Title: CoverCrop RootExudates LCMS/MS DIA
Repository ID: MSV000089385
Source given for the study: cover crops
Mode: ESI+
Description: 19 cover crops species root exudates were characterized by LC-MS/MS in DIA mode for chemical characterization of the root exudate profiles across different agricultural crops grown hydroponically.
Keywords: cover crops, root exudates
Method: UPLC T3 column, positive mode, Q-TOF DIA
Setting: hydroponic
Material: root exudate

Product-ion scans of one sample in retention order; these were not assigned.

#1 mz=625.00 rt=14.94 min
100.0760 = 0.30
124.0870 = 0.44
201.0464 = 0.94
229.1424 = 0.18
279.0939 = 1.00
281.0513 = 0.59
355.0697 = 0.49
371.1016 = 0.54
399.3087 = 0.22
429.0879 = 0.51
430.0911 = 0.20
443.3344 = 0.38
445.1191 = 0.21
457.3486 = 0.21
487.3611 = 0.29
489.4276 = 0.19
503.1082 = 0.22
519.4374 = 0.24
531.3878 = 0.16
551.4636 = 0.26
595.4905 = 0.72
596.4946 = 0.18

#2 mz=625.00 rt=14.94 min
100.0760 = 0.34
124.0872 = 0.41
201.0464 = 0.98
279.0933 = 1.00
281.0511 = 0.62
355.0702 = 0.49
371.1007 = 0.57
372.1013 = 0.18
399.3093 = 0.26
413.3244 = 0.18
429.0886 = 0.57
429.3185 = 0.21
430.0908 = 0.21
443.3327 = 0.39
445.1195 = 0.26
457.3483 = 0.22
487.3598 = 0.29
503.1061 = 0.23
519.4384 = 0.25
551.4636 = 0.24
595.4892 = 0.88
596.4934 = 0.26

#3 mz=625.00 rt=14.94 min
100.0763 = 0.29
124.0869 = 0.42
201.0463 = 1.00
229.1425 = 0.19
279.0930 = 0.97
281.0521 = 0.70
341.0190 = 0.21
355.0700 = 0.50
371.1009 = 0.57
399.3093 = 0.26
429.0886 = 0.64
429.3194 = 0.20
430.0917 = 0.21
443.3340 = 0.41
445.1201 = 0.30
457.3486 = 0.21
487.3611 = 0.29
503.1085 = 0.25
519.4398 = 0.27
551.4669 = 0.21
595.4900 = 0.97
596.4927 = 0.29

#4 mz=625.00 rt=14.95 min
100.0761 = 0.24
124.0866 = 0.37
201.0463 = 0.94
279.0936 = 1.00
281.0521 = 0.64
341.0189 = 0.18
355.0697 = 0.50
371.1017 = 0.57
372.1033 = 0.19
399.3082 = 0.22
429.0881 = 0.46
429.3187 = 0.17
430.0885 = 0.19
443.3355 = 0.34
445.1213 = 0.25
457.3517 = 0.18
487.3622 = 0.27
503.1076 = 0.22
519.4370 = 0.23
531.3904 = 0.17
595.4897 = 0.89
596.4936 = 0.29

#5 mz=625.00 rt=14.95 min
100.0758 = 0.26
124.0875 = 0.42
201.0464 = 0.87
221.0849 = 0.16
279.0935 = 0.89
281.0512 = 0.64
355.0705 = 0.54
371.1016 = 0.59
372.1031 = 0.16
399.3084 = 0.24
429.0879 = 0.58
429.3185 = 0.16
430.0913 = 0.21
443.3338 = 0.37
445.1215 = 0.28
457.3499 = 0.20
473.3472 = 0.16
487.3611 = 0.27
503.1081 = 0.23
519.4399 = 0.24
595.4902 = 1.00
596.4962 = 0.32

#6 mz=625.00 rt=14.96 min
100.0759 = 0.20
124.0870 = 0.37
201.0462 = 0.76
279.0940 = 0.82
281.0508 = 0.54
282.0513 = 0.14
341.0190 = 0.17
355.0699 = 0.43
371.1001 = 0.48
372.1021 = 0.16
399.3104 = 0.19
429.0884 = 0.53
429.3166 = 0.15
430.0894 = 0.20
443.3336 = 0.33
445.1203 = 0.29
457.3506 = 0.18
487.3611 = 0.24
503.1074 = 0.21
519.4380 = 0.16
595.4902 = 1.00
596.4946 = 0.24

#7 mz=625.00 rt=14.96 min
100.0756 = 0.27
124.0878 = 0.42
201.0463 = 0.92
279.0941 = 0.99
280.0974 = 0.17
281.0514 = 0.64
341.0180 = 0.18
355.0699 = 0.51
371.1029 = 0.55
399.3071 = 0.21
429.0887 = 0.51
429.3216 = 0.18
430.0906 = 0.21
443.3351 = 0.35
445.1221 = 0.27
457.3500 = 0.16
487.3606 = 0.26
503.1082 = 0.20
519.4391 = 0.18
531.3845 = 0.15
595.4908 = 1.00
596.4947 = 0.34

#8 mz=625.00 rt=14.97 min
100.0757 = 0.28
124.0871 = 0.38
201.0460 = 1.00
279.0929 = 0.95
280.0975 = 0.17
281.0509 = 0.60
341.0179 = 0.18
355.0704 = 0.48
371.1016 = 0.47
399.3079 = 0.22
413.3220 = 0.15
429.0880 = 0.55
429.3189 = 0.16
430.0909 = 0.21
443.3336 = 0.37
445.1186 = 0.25
457.3503 = 0.18
487.3598 = 0.25
503.1077 = 0.25
519.4390 = 0.22
595.4899 = 0.95
596.4932 = 0.28

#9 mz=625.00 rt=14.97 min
100.0756 = 0.26
124.0875 = 0.40
201.0463 = 0.95
279.0935 = 1.00
281.0516 = 0.71
282.0526 = 0.16
355.0695 = 0.43
371.1014 = 0.47
399.3089 = 0.17
429.0888 = 0.58
429.3175 = 0.17
430.0893 = 0.22
443.3341 = 0.39
445.1181 = 0.20
457.3517 = 0.24
473.3456 = 0.18
487.3607 = 0.24
503.1086 = 0.26
519.4389 = 0.18
531.3896 = 0.16
595.4899 = 0.99
596.4941 = 0.32

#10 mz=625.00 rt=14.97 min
100.0760 = 0.30
124.0872 = 0.41
201.0463 = 0.88
279.0936 = 0.92
280.0963 = 0.17
281.0505 = 0.67
341.0186 = 0.16
355.0708 = 0.47
371.1011 = 0.44
399.3079 = 0.20
429.0885 = 0.55
429.3183 = 0.18
430.0885 = 0.16
443.3331 = 0.37
445.1202 = 0.20
457.3510 = 0.17
473.3478 = 0.17
487.3598 = 0.27
503.1077 = 0.28
519.4393 = 0.16
595.4904 = 1.00
596.4936 = 0.29

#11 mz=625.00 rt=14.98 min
100.0757 = 0.23
124.0871 = 0.42
201.0471 = 0.98
279.0934 = 1.00
281.0513 = 0.77
341.0193 = 0.20
355.0696 = 0.47
371.1016 = 0.44
399.3077 = 0.23
413.3242 = 0.18
429.0893 = 0.53
429.3185 = 0.20
430.0891 = 0.20
443.3349 = 0.41
457.3493 = 0.21
473.3459 = 0.18
487.3605 = 0.30
503.1071 = 0.28
519.4383 = 0.19
531.3890 = 0.19
595.4903 = 0.95
596.4935 = 0.26

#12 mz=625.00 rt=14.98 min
100.0756 = 0.27
124.0871 = 0.39
201.0462 = 0.84
279.0929 = 1.00
281.0504 = 0.60
341.0177 = 0.17
355.0679 = 0.34
371.1006 = 0.31
399.3069 = 0.19
429.0875 = 0.41
429.3176 = 0.16
430.0901 = 0.16
443.3327 = 0.34
445.1165 = 0.15
457.3510 = 0.15
473.3445 = 0.17
487.3613 = 0.25
503.1078 = 0.28
519.4393 = 0.17
589.3989 = 0.16
595.4903 = 0.77
596.4930 = 0.20

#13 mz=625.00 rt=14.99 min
100.0761 = 0.32
124.0868 = 0.42
201.0469 = 0.92
279.0940 = 1.00
280.0975 = 0.16
281.0511 = 0.71
341.0181 = 0.14
355.0707 = 0.33
371.1012 = 0.31
399.3089 = 0.25
429.0886 = 0.47
429.3194 = 0.20
430.0914 = 0.15
443.3335 = 0.35
445.1210 = 0.14
457.3492 = 0.19
487.3611 = 0.22
503.1070 = 0.25
531.3880 = 0.15
589.4001 = 0.14
595.4903 = 0.64
596.4943 = 0.21

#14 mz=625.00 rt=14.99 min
100.0754 = 0.31
124.0878 = 0.52
201.0462 = 0.96
229.1413 = 0.18
279.0936 = 1.00
281.0514 = 0.92
282.0513 = 0.24
355.0695 = 0.37
371.1016 = 0.34
399.3096 = 0.28
413.3240 = 0.21
429.0889 = 0.51
429.3182 = 0.20
443.3338 = 0.45
457.3514 = 0.27
473.3439 = 0.21
487.3608 = 0.29
503.1072 = 0.38
504.1069 = 0.19
589.4004 = 0.20
595.4901 = 0.66
596.4933 = 0.24

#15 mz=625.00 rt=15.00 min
100.0759 = 0.28
124.0874 = 0.37
201.0462 = 0.92
221.0852 = 0.14
279.0938 = 1.00
281.0503 = 0.71
282.0527 = 0.16
341.0182 = 0.16
355.0693 = 0.28
371.1013 = 0.22
399.3091 = 0.21
413.3227 = 0.15
429.0876 = 0.38
429.3198 = 0.16
430.0914 = 0.16
443.3339 = 0.42
457.3495 = 0.20
487.3612 = 0.25
501.3760 = 0.14
503.1089 = 0.30
589.4012 = 0.17
595.4909 = 0.40

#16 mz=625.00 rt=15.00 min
100.0764 = 0.32
124.0871 = 0.48
201.0466 = 0.94
221.0855 = 0.17
229.1428 = 0.17
279.0938 = 1.00
281.0509 = 0.88
282.0522 = 0.16
341.0177 = 0.18
355.0704 = 0.32
371.1005 = 0.18
399.3087 = 0.20
429.0894 = 0.48
429.3186 = 0.22
443.3342 = 0.46
457.3510 = 0.25
473.3450 = 0.16
487.3599 = 0.28
503.1077 = 0.39
504.1082 = 0.17
519.4394 = 0.16
595.4918 = 0.24

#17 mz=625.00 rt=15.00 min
100.0756 = 0.20
124.0875 = 0.37
201.0466 = 0.97
221.0855 = 0.13
229.1423 = 0.13
279.0937 = 1.00
280.0974 = 0.15
281.0513 = 0.69
301.0746 = 0.14
341.0182 = 0.13
355.0710 = 0.22
371.1008 = 0.14
399.3084 = 0.18
429.0881 = 0.35
429.3195 = 0.15
430.0898 = 0.13
443.3347 = 0.33
457.3503 = 0.20
487.3622 = 0.24
503.1069 = 0.28
531.3851 = 0.15
595.4918 = 0.16

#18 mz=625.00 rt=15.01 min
100.0757 = 0.20
124.0872 = 0.41
201.0465 = 0.85
221.0850 = 0.16
229.1412 = 0.16
279.0936 = 1.00
280.0965 = 0.15
281.0507 = 0.80
282.0516 = 0.19
341.0194 = 0.19
355.0705 = 0.32
399.3072 = 0.20
413.3241 = 0.16
429.0887 = 0.40
429.3180 = 0.18
430.0890 = 0.14
443.3340 = 0.35
457.3505 = 0.23
473.3461 = 0.17
487.3613 = 0.29
503.1065 = 0.35
531.3882 = 0.15

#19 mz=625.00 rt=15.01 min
100.0757 = 0.29
124.0867 = 0.49
201.0457 = 0.94
221.0852 = 0.18
279.0932 = 0.99
281.0508 = 1.00
282.0526 = 0.23
355.0692 = 0.36
371.1032 = 0.15
380.3328 = 0.16
399.3086 = 0.27
413.3234 = 0.18
429.0888 = 0.50
429.3186 = 0.23
430.0905 = 0.16
443.3337 = 0.40
457.3488 = 0.23
487.3604 = 0.27
503.1068 = 0.43
504.1096 = 0.18
531.3882 = 0.23
589.4107 = 0.15

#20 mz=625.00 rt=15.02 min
100.0760 = 0.27
124.0871 = 0.43
201.0465 = 0.95
221.0847 = 0.17
229.1418 = 0.15
279.0928 = 0.94
280.0972 = 0.17
281.0512 = 1.00
282.0517 = 0.19
341.0167 = 0.17
355.0688 = 0.24
399.3081 = 0.24
429.0880 = 0.39
429.3161 = 0.18
443.3338 = 0.36
457.3512 = 0.18
473.3438 = 0.14
487.3611 = 0.27
501.3780 = 0.15
503.1080 = 0.37
504.1100 = 0.18
531.3868 = 0.18

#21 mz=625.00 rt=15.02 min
100.0760 = 0.28
124.0875 = 0.41
201.0464 = 0.96
221.0845 = 0.20
279.0937 = 0.94
281.0519 = 1.00
282.0516 = 0.21
341.0185 = 0.19
355.0703 = 0.29
399.3079 = 0.21
413.3257 = 0.17
429.0882 = 0.41
429.3204 = 0.21
430.0902 = 0.16
443.3344 = 0.34
457.3504 = 0.21
487.3604 = 0.28
503.1072 = 0.38
504.1097 = 0.19
531.3889 = 0.19
551.4661 = 0.17
605.4803 = 0.17

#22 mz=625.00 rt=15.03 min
100.0758 = 0.26
124.0870 = 0.38
201.0460 = 0.81
221.0847 = 0.19
229.1406 = 0.15
279.0934 = 0.86
281.0512 = 1.00
282.0518 = 0.20
341.0175 = 0.17
355.0704 = 0.25
399.3069 = 0.23
429.0901 = 0.42
429.3185 = 0.17
443.3343 = 0.37
457.3480 = 0.16
473.3456 = 0.13
487.3618 = 0.26
503.1077 = 0.41
504.1090 = 0.18
531.3867 = 0.15
551.4648 = 0.13
605.4768 = 0.13

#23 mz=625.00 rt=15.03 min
100.0760 = 0.23
124.0871 = 0.42
201.0465 = 0.92
221.0857 = 0.16
279.0928 = 0.83
281.0516 = 1.00
282.0518 = 0.21
283.0524 = 0.17
341.0179 = 0.18
355.0707 = 0.24
399.3090 = 0.24
429.0876 = 0.40
429.3177 = 0.17
430.0910 = 0.16
443.3339 = 0.37
457.3503 = 0.22
473.3466 = 0.16
487.3617 = 0.29
503.1067 = 0.42
504.1086 = 0.16
531.3893 = 0.16
551.4673 = 0.16

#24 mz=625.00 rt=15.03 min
100.0758 = 0.27
124.0866 = 0.46
201.0460 = 0.87
221.0848 = 0.18
229.1410 = 0.14
279.0933 = 0.94
280.0975 = 0.14
281.0509 = 1.00
282.0520 = 0.20
283.0495 = 0.15
341.0187 = 0.18
355.0707 = 0.26
399.3076 = 0.23
413.3254 = 0.17
429.0892 = 0.42
429.3181 = 0.18
443.3338 = 0.35
457.3500 = 0.17
487.3592 = 0.25
503.1074 = 0.40
504.1081 = 0.17
605.4754 = 0.14

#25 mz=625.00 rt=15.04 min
100.0756 = 0.28
124.0872 = 0.42
201.0465 = 0.98
221.0850 = 0.20
229.1425 = 0.16
279.0933 = 1.00
280.0998 = 0.18
281.0511 = 1.00
282.0527 = 0.21
341.0197 = 0.19
355.0693 = 0.28
399.3082 = 0.26
429.0898 = 0.46
429.3192 = 0.18
443.3349 = 0.41
457.3512 = 0.18
473.3444 = 0.17
487.3587 = 0.25
503.1075 = 0.46
531.3843 = 0.14
551.4654 = 0.16
605.4754 = 0.23

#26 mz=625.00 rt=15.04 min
100.0763 = 0.29
124.0869 = 0.41
201.0471 = 0.85
221.0848 = 0.17
229.1411 = 0.15
279.0939 = 1.00
280.0974 = 0.15
281.0511 = 0.98
282.0519 = 0.19
283.0499 = 0.15
341.0177 = 0.18
355.0698 = 0.30
399.3072 = 0.24
429.0885 = 0.44
429.3183 = 0.17
443.3339 = 0.38
457.3516 = 0.17
487.3614 = 0.28
503.1078 = 0.48
504.1098 = 0.17
531.3873 = 0.14
605.4722 = 0.20

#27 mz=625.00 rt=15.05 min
100.0761 = 0.27
124.0880 = 0.49
201.0470 = 0.95
221.0837 = 0.20
229.1432 = 0.15
279.0934 = 0.93
281.0513 = 1.00
282.0526 = 0.21
341.0189 = 0.17
355.0715 = 0.27
399.3094 = 0.26
429.0876 = 0.41
429.3184 = 0.19
430.0893 = 0.19
443.3358 = 0.37
457.3486 = 0.22
473.3456 = 0.15
487.3615 = 0.28
503.1078 = 0.47
504.1096 = 0.20
531.3872 = 0.16
605.4778 = 0.20

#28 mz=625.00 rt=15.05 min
100.0759 = 0.24
124.0872 = 0.48
201.0466 = 0.90
221.0855 = 0.17
279.0935 = 0.91
280.0977 = 0.14
281.0514 = 1.00
282.0531 = 0.22
341.0188 = 0.20
355.0704 = 0.27
399.3071 = 0.22
429.0889 = 0.43
429.3217 = 0.17
430.0918 = 0.15
443.3344 = 0.39
457.3513 = 0.19
473.3447 = 0.15
487.3607 = 0.22
503.1072 = 0.46
504.1084 = 0.18
551.4649 = 0.17
605.4728 = 0.21

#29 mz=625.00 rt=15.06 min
100.0761 = 0.23
124.0871 = 0.41
201.0463 = 0.94
221.0845 = 0.15
279.0938 = 0.90
281.0512 = 1.00
282.0531 = 0.23
283.0505 = 0.15
341.0197 = 0.18
355.0706 = 0.27
399.3091 = 0.20
415.0384 = 0.15
429.0890 = 0.48
429.3190 = 0.15
430.0911 = 0.16
443.3340 = 0.36
457.3481 = 0.17
487.3601 = 0.22
503.1073 = 0.42
504.1071 = 0.16
551.4680 = 0.17
605.4762 = 0.20

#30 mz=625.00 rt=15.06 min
100.0762 = 0.26
124.0879 = 0.47
201.0463 = 0.79
221.0856 = 0.18
279.0935 = 0.84
281.0515 = 1.00
282.0524 = 0.22
341.0189 = 0.18
355.0689 = 0.26
399.3094 = 0.23
413.3254 = 0.15
429.0888 = 0.43
429.3187 = 0.18
430.0889 = 0.16
443.3350 = 0.35
457.3502 = 0.16
473.3458 = 0.16
487.3609 = 0.22
503.1085 = 0.42
504.1085 = 0.20
551.4652 = 0.20
605.4750 = 0.21

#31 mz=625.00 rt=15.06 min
100.0764 = 0.29
124.0870 = 0.41
201.0466 = 0.81
221.0854 = 0.23
229.1427 = 0.15
279.0937 = 0.83
281.0518 = 1.00
282.0520 = 0.23
341.0177 = 0.20
355.0708 = 0.27
399.3083 = 0.20
413.3262 = 0.15
429.0886 = 0.39
430.0905 = 0.15
443.3348 = 0.32
457.3521 = 0.18
487.3633 = 0.22
503.1084 = 0.45
504.1105 = 0.18
531.3893 = 0.16
551.4651 = 0.20
605.4756 = 0.20

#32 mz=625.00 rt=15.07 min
100.0756 = 0.24
124.0875 = 0.38
201.0459 = 0.71
221.0844 = 0.16
279.0933 = 0.77
281.0512 = 1.00
282.0529 = 0.23
341.0189 = 0.20
355.0708 = 0.29
399.3087 = 0.21
413.3260 = 0.15
429.0896 = 0.43
429.3185 = 0.19
443.3350 = 0.32
457.3513 = 0.19
473.3438 = 0.15
487.3604 = 0.25
503.1067 = 0.41
504.1088 = 0.18
531.3900 = 0.15
551.4641 = 0.21
605.4787 = 0.21

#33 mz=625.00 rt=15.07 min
100.0762 = 0.29
124.0869 = 0.44
201.0462 = 0.92
221.0851 = 0.20
279.0938 = 1.00
280.0966 = 0.17
281.0515 = 1.00
282.0531 = 0.24
341.0197 = 0.17
355.0706 = 0.27
399.3097 = 0.19
413.3226 = 0.15
429.0896 = 0.42
429.3189 = 0.17
443.3337 = 0.33
457.3506 = 0.20
487.3619 = 0.24
503.1075 = 0.39
504.1094 = 0.16
531.3900 = 0.16
551.4658 = 0.27
605.4749 = 0.21

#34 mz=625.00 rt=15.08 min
58.0285 = 0.13
91.0559 = 0.13
100.0765 = 0.55
124.0876 = 0.56
201.0473 = 0.83
221.0860 = 0.19
229.1421 = 0.19
279.0951 = 1.00
281.0531 = 0.84
282.0537 = 0.14
355.0715 = 0.16
399.3114 = 0.18
429.0916 = 0.36
430.0922 = 0.12
443.3369 = 0.38
457.3481 = 0.12
487.3680 = 0.23
503.1107 = 0.37
504.1125 = 0.13
531.3899 = 0.15
551.4672 = 0.24
605.4793 = 0.18

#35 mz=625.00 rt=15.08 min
100.0762 = 0.27
124.0875 = 0.40
201.0467 = 0.82
221.0847 = 0.21
229.1422 = 0.14
279.0935 = 0.91
281.0511 = 1.00
282.0525 = 0.24
301.0756 = 0.15
341.0184 = 0.19
355.0707 = 0.31
399.3077 = 0.22
413.3221 = 0.13
429.0894 = 0.46
429.3171 = 0.17
443.3336 = 0.36
457.3512 = 0.21
487.3620 = 0.25
503.1084 = 0.41
504.1091 = 0.20
551.4659 = 0.29
605.4772 = 0.25

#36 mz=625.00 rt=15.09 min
100.0765 = 0.25
124.0875 = 0.42
201.0463 = 1.00
221.0840 = 0.17
279.0934 = 0.97
280.0982 = 0.16
281.0513 = 0.99
282.0518 = 0.21
341.0190 = 0.18
355.0706 = 0.27
399.3068 = 0.19
429.0893 = 0.45
429.3201 = 0.17
430.0911 = 0.15
443.3342 = 0.31
457.3515 = 0.16
487.3625 = 0.28
503.1082 = 0.48
504.1090 = 0.18
533.4548 = 0.17
551.4649 = 0.44
605.4751 = 0.23

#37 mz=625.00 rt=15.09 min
100.0760 = 0.25
124.0869 = 0.40
201.0462 = 0.94
221.0839 = 0.16
279.0930 = 0.95
280.0992 = 0.17
281.0515 = 1.00
282.0526 = 0.21
341.0194 = 0.19
355.0710 = 0.29
399.3074 = 0.21
413.3243 = 0.16
429.0889 = 0.43
430.0919 = 0.14
443.3346 = 0.42
457.3492 = 0.16
487.3622 = 0.27
503.1071 = 0.45
504.1093 = 0.16
533.4532 = 0.21
551.4652 = 0.47
605.4746 = 0.23

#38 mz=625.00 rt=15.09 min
100.0767 = 0.28
124.0876 = 0.39
201.0466 = 0.83
221.0859 = 0.18
279.0940 = 0.87
281.0514 = 1.00
282.0515 = 0.19
341.0188 = 0.21
355.0707 = 0.27
399.3079 = 0.19
429.0894 = 0.44
429.3176 = 0.17
443.3334 = 0.37
457.3513 = 0.20
487.3621 = 0.27
503.1066 = 0.47
504.1093 = 0.18
531.3898 = 0.19
533.4528 = 0.17
551.4655 = 0.59
552.4693 = 0.16
605.4760 = 0.23

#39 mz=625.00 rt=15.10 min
100.0760 = 0.25
124.0875 = 0.40
201.0460 = 0.86
221.0847 = 0.19
229.1412 = 0.18
279.0934 = 0.96
281.0511 = 1.00
282.0523 = 0.19
341.0176 = 0.17
355.0712 = 0.28
399.3074 = 0.23
429.0886 = 0.40
429.3189 = 0.20
443.3343 = 0.37
457.3488 = 0.20
487.3616 = 0.26
503.1063 = 0.46
531.3871 = 0.16
533.4537 = 0.19
551.4642 = 0.68
552.4674 = 0.19
605.4755 = 0.32

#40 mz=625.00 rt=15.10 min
100.0758 = 0.23
124.0874 = 0.38
201.0464 = 0.99
221.0867 = 0.20
279.0930 = 0.81
281.0515 = 1.00
282.0526 = 0.24
341.0178 = 0.19
355.0699 = 0.29
399.3080 = 0.23
413.3243 = 0.17
429.0899 = 0.45
443.3342 = 0.41
457.3517 = 0.20
487.3608 = 0.22
503.1083 = 0.44
504.1096 = 0.17
533.4530 = 0.28
551.4638 = 0.78
552.4673 = 0.21
573.5331 = 0.17
605.4729 = 0.26

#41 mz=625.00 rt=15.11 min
100.0760 = 0.30
124.0875 = 0.46
201.0465 = 0.85
221.0853 = 0.16
229.1427 = 0.16
279.0937 = 1.00
281.0517 = 0.93
282.0517 = 0.18
301.0763 = 0.15
341.0190 = 0.19
355.0709 = 0.30
399.3079 = 0.24
429.0888 = 0.36
443.3350 = 0.36
457.3506 = 0.18
487.3613 = 0.27
503.1078 = 0.41
533.4532 = 0.22
551.4659 = 0.97
552.4694 = 0.23
573.5345 = 0.19
605.4756 = 0.28

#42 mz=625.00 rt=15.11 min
100.0762 = 0.22
124.0875 = 0.40
201.0469 = 0.89
221.0843 = 0.16
279.0936 = 0.86
281.0515 = 0.97
341.0189 = 0.15
355.0703 = 0.25
399.3097 = 0.22
429.0905 = 0.36
429.3171 = 0.15
443.3352 = 0.39
457.3502 = 0.20
487.3621 = 0.27
503.1073 = 0.40
504.1078 = 0.17
531.3834 = 0.16
533.4576 = 0.28
551.4645 = 1.00
552.4694 = 0.32
573.5322 = 0.18
605.4762 = 0.33

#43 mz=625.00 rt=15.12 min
100.0755 = 0.18
124.0870 = 0.32
201.0462 = 0.62
221.0860 = 0.12
229.1429 = 0.11
279.0929 = 0.63
281.0511 = 0.63
282.0529 = 0.15
341.0189 = 0.14
355.0694 = 0.18
399.3076 = 0.16
413.3270 = 0.11
429.0892 = 0.26
429.3199 = 0.12
443.3352 = 0.25
457.3512 = 0.12
487.3605 = 0.21
503.1072 = 0.26
533.4540 = 0.21
551.4647 = 1.00
552.4678 = 0.28
605.4778 = 0.26

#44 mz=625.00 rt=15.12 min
100.0765 = 0.19
124.0872 = 0.31
201.0471 = 0.56
221.0858 = 0.12
229.1419 = 0.13
279.0938 = 0.56
281.0513 = 0.61
282.0517 = 0.13
341.0188 = 0.12
355.0705 = 0.16
399.3073 = 0.14
429.0905 = 0.28
429.3178 = 0.11
443.3341 = 0.27
473.3456 = 0.12
487.3608 = 0.17
503.1076 = 0.29
504.1096 = 0.12
533.4545 = 0.26
551.4642 = 1.00
552.4678 = 0.30
605.4783 = 0.20

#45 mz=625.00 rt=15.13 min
100.0762 = 0.18
124.0869 = 0.22
201.0465 = 0.67
279.0932 = 0.60
280.0975 = 0.10
281.0511 = 0.51
282.0521 = 0.10
301.0767 = 0.10
341.0186 = 0.09
355.0694 = 0.14
399.3098 = 0.13
429.0899 = 0.25
429.3192 = 0.11
443.3345 = 0.21
457.3496 = 0.11
487.3622 = 0.15
503.1079 = 0.23
531.3867 = 0.09
533.4534 = 0.21
551.4641 = 1.00
552.4678 = 0.29
605.4742 = 0.18

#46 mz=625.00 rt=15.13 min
100.0756 = 0.16
124.0867 = 0.23
201.0463 = 0.50
221.0839 = 0.08
279.0934 = 0.52
281.0509 = 0.46
282.0545 = 0.10
355.0717 = 0.13
399.3079 = 0.12
413.3236 = 0.10
429.0894 = 0.20
429.3188 = 0.10
443.3355 = 0.24
457.3498 = 0.13
473.3461 = 0.09
487.3612 = 0.15
503.1074 = 0.24
531.3849 = 0.09
533.4549 = 0.24
551.4645 = 1.00
552.4694 = 0.29
605.4738 = 0.13

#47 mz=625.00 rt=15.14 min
100.0763 = 0.15
124.0868 = 0.24
201.0467 = 0.58
279.0943 = 0.53
280.0987 = 0.10
281.0515 = 0.48
282.0511 = 0.10
301.0769 = 0.09
355.0716 = 0.11
399.3082 = 0.14
413.3254 = 0.10
429.0889 = 0.19
429.3209 = 0.10
443.3350 = 0.20
457.3519 = 0.11
487.3619 = 0.16
503.1089 = 0.19
531.3874 = 0.09
533.4554 = 0.25
551.4638 = 1.00
552.4684 = 0.29
605.4781 = 0.11

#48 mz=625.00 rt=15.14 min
100.0761 = 0.14
124.0869 = 0.23
201.0466 = 0.53
229.1413 = 0.10
279.0933 = 0.58
281.0517 = 0.48
341.0165 = 0.08
355.0695 = 0.13
399.3073 = 0.11
429.0902 = 0.19
429.3185 = 0.09
443.3351 = 0.24
457.3490 = 0.11
473.3448 = 0.09
487.3612 = 0.11
503.1084 = 0.20
504.1079 = 0.09
531.3867 = 0.08
533.4550 = 0.25
551.4644 = 1.00
552.4683 = 0.29
605.4758 = 0.10

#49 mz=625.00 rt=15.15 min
100.0763 = 0.14
124.0875 = 0.25
201.0469 = 0.55
221.0854 = 0.08
229.1418 = 0.10
279.0937 = 0.58
280.0974 = 0.09
281.0516 = 0.44
282.0538 = 0.10
301.0774 = 0.09
355.0703 = 0.11
399.3085 = 0.12
413.3250 = 0.08
429.0896 = 0.18
429.3191 = 0.10
443.3336 = 0.22
457.3504 = 0.11
487.3628 = 0.15
503.1078 = 0.19
533.4547 = 0.30
551.4648 = 1.00
552.4681 = 0.28

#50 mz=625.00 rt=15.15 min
100.0756 = 0.17
124.0872 = 0.26
201.0465 = 0.55
229.1414 = 0.09
279.0939 = 0.56
281.0505 = 0.43
282.0521 = 0.09
341.0196 = 0.09
355.0711 = 0.13
399.3085 = 0.12
413.3252 = 0.10
429.0884 = 0.18
429.3172 = 0.11
443.3332 = 0.23
457.3494 = 0.10
473.3435 = 0.09
487.3599 = 0.15
503.1077 = 0.19
531.3849 = 0.09
533.4542 = 0.32
551.4637 = 1.00
552.4688 = 0.32

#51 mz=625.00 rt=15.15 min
100.0759 = 0.16
124.0874 = 0.26
201.0466 = 0.50
229.1409 = 0.10
279.0936 = 0.50
281.0510 = 0.42
341.0165 = 0.08
355.0702 = 0.11
399.3084 = 0.12
413.3243 = 0.08
429.0890 = 0.17
429.3209 = 0.09
443.3337 = 0.20
457.3489 = 0.10
473.3448 = 0.09
487.3581 = 0.13
503.1085 = 0.18
531.3857 = 0.09
533.4532 = 0.31
534.4620 = 0.09
551.4644 = 1.00
552.4699 = 0.29

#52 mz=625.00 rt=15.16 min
100.0758 = 0.14
124.0873 = 0.26
201.0468 = 0.53
229.1417 = 0.11
279.0933 = 0.63
281.0521 = 0.45
282.0527 = 0.08
301.0764 = 0.09
355.0703 = 0.10
399.3096 = 0.14
413.3241 = 0.08
429.0892 = 0.19
429.3211 = 0.10
443.3358 = 0.21
457.3509 = 0.13
487.3606 = 0.16
503.1074 = 0.17
531.3864 = 0.08
533.4542 = 0.34
534.4612 = 0.09
551.4645 = 1.00
552.4689 = 0.29

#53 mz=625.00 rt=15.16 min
58.0294 = 0.13
91.0544 = 0.12
100.0764 = 0.53
124.0873 = 0.44
201.0471 = 0.56
229.1426 = 0.14
279.0952 = 0.70
280.1005 = 0.12
281.0523 = 0.40
399.3089 = 0.16
413.3237 = 0.13
429.0900 = 0.14
429.3237 = 0.12
443.3346 = 0.23
457.3524 = 0.15
473.3466 = 0.10
487.3647 = 0.20
503.1096 = 0.15
531.3958 = 0.11
533.4556 = 0.45
551.4656 = 1.00
552.4698 = 0.31

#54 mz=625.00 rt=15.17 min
100.0765 = 0.20
124.0872 = 0.34
201.0468 = 0.60
279.0938 = 0.70
280.0979 = 0.11
281.0509 = 0.43
301.0771 = 0.12
355.0702 = 0.13
399.3091 = 0.18
413.3247 = 0.11
429.0899 = 0.19
429.3173 = 0.13
443.3344 = 0.27
457.3494 = 0.14
473.3466 = 0.12
487.3614 = 0.20
503.1077 = 0.19
531.3874 = 0.12
533.4534 = 0.50
534.4590 = 0.12
551.4645 = 1.00
552.4686 = 0.30

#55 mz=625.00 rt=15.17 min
100.0762 = 0.25
124.0872 = 0.38
201.0466 = 0.76
279.0933 = 0.75
281.0515 = 0.54
282.0544 = 0.14
301.0765 = 0.13
355.0717 = 0.13
399.3081 = 0.16
413.3271 = 0.13
429.0891 = 0.24
429.3187 = 0.17
443.3355 = 0.35
457.3507 = 0.16
473.3473 = 0.14
487.3598 = 0.19
501.3791 = 0.13
503.1086 = 0.19
533.4538 = 0.62
534.4600 = 0.17
551.4652 = 1.00
552.4695 = 0.27

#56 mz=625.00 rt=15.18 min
100.0762 = 0.25
124.0871 = 0.41
201.0470 = 0.93
229.1426 = 0.18
279.0942 = 1.00
280.0973 = 0.14
281.0518 = 0.58
355.0714 = 0.14
399.3083 = 0.22
413.3246 = 0.16
429.0891 = 0.25
429.3196 = 0.17
443.3340 = 0.34
457.3518 = 0.22
473.3438 = 0.14
487.3622 = 0.26
503.1081 = 0.24
531.3909 = 0.17
533.4540 = 0.67
534.4596 = 0.21
551.4645 = 0.93
552.4704 = 0.28

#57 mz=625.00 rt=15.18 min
100.0761 = 0.30
124.0869 = 0.50
201.0464 = 0.94
229.1411 = 0.16
279.0943 = 1.00
280.0977 = 0.16
281.0518 = 0.64
355.0720 = 0.16
399.3074 = 0.22
413.3242 = 0.15
429.0894 = 0.27
429.3191 = 0.19
441.2953 = 0.15
443.3349 = 0.41
457.3490 = 0.21
473.3478 = 0.20
487.3607 = 0.32
503.1086 = 0.28
533.4542 = 0.86
534.4605 = 0.26
551.4662 = 0.87
552.4674 = 0.25

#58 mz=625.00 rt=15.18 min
100.0765 = 0.34
124.0879 = 0.47
201.0469 = 1.00
229.1418 = 0.15
279.0934 = 0.97
280.0969 = 0.14
281.0515 = 0.59
301.0759 = 0.14
399.3086 = 0.24
413.3235 = 0.14
429.0890 = 0.23
429.3193 = 0.16
441.3007 = 0.14
443.3347 = 0.42
457.3486 = 0.22
473.3459 = 0.15
487.3616 = 0.28
503.1092 = 0.22
533.4545 = 0.83
534.4575 = 0.24
551.4652 = 0.66
552.4705 = 0.19

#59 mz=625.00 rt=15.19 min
100.0759 = 0.30
124.0875 = 0.53
201.0469 = 1.00
229.1413 = 0.17
279.0937 = 0.98
281.0514 = 0.53
355.0699 = 0.17
399.3098 = 0.27
413.3236 = 0.17
429.0900 = 0.25
429.3198 = 0.19
443.3345 = 0.47
457.3550 = 0.19
487.3616 = 0.29
501.3768 = 0.16
503.1083 = 0.27
531.3914 = 0.17
533.4540 = 0.91
534.4589 = 0.23
551.4653 = 0.53
552.4717 = 0.19
573.5340 = 0.18

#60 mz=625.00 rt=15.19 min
100.0760 = 0.23
124.0873 = 0.47
201.0470 = 1.00
229.1421 = 0.15
279.0938 = 0.94
280.0982 = 0.13
281.0523 = 0.52
301.0780 = 0.14
399.3089 = 0.22
413.3247 = 0.16
429.0886 = 0.24
429.3199 = 0.19
443.3351 = 0.42
457.3518 = 0.20
473.3463 = 0.14
487.3611 = 0.27
503.1066 = 0.18
531.3884 = 0.15
533.4551 = 0.80
534.4590 = 0.22
551.4664 = 0.37
573.5336 = 0.18
